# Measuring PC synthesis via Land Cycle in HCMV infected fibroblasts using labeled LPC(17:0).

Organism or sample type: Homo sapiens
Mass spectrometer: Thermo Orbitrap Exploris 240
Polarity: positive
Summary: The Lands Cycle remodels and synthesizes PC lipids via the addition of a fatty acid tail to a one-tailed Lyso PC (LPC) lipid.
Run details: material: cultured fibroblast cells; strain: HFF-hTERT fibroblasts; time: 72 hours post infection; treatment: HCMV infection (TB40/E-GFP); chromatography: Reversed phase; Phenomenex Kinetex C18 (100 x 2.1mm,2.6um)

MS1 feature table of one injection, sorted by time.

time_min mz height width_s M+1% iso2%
13.14 565.555 4.0e5 6 39 -
13.14 899.878 1.2e5 4 77 -
13.14 565.519 7.6e4 6 - -
13.14 926.852 6.8e4 7 64 -
13.15 908.899 4.2e5 6 65 19
13.15 551.540 2.4e5 6 47 -
13.15 880.868 2.3e5 6 73 -
13.15 899.803 2.0e5 4 - -
13.15 821.795 1.8e5 5 58 -
13.15 859.750 1.7e5 5 69 -
13.15 983.972 7.2e4 5 70 -
13.17 978.941 6.6e5 4 80 29
13.17 970.879 1.5e5 12 78 -
13.17 774.711 1.2e5 6 62 -
13.17 914.852 1.1e5 6 65 -
13.17 858.805 1.1e5 5 56 -
13.17 341.269 9.4e4 41 - -
13.17 779.667 8.2e4 3 58 -
13.18 1042.972 1.8e5 9 - -
13.18 703.636 7.8e4 4 - -
13.18 998.946 6.7e4 6 - -
13.19 994.858 6.7e4 3 97 -
13.21 885.766 8.7e4 7 53 -
13.22 869.792 5.5e5 6 60 20
13.22 958.879 4.4e5 14 66 -
13.22 925.894 7.9e4 7 57 -
13.22 847.810 7.9e4 6 - -
13.23 920.863 4.6e5 7 67 20
13.23 369.351 2.4e5 7 28 -
13.23 906.883 1.3e5 7 57 -
13.23 925.818 1.1e5 7 84 -
13.23 963.834 9.5e4 9 79 -
13.25 729.652 3.6e5 5 52 -
13.25 1004.957 2.9e5 7 69 29
13.25 724.696 2.5e5 5 67 -
13.25 808.790 2.5e5 5 61 -
13.25 1043.976 1.5e5 9 32 -
13.25 1054.796 8.2e4 4 188 -
13.26 1373.178 1.9e5 19 - -
13.26 1458.275 6.8e4 27 - -
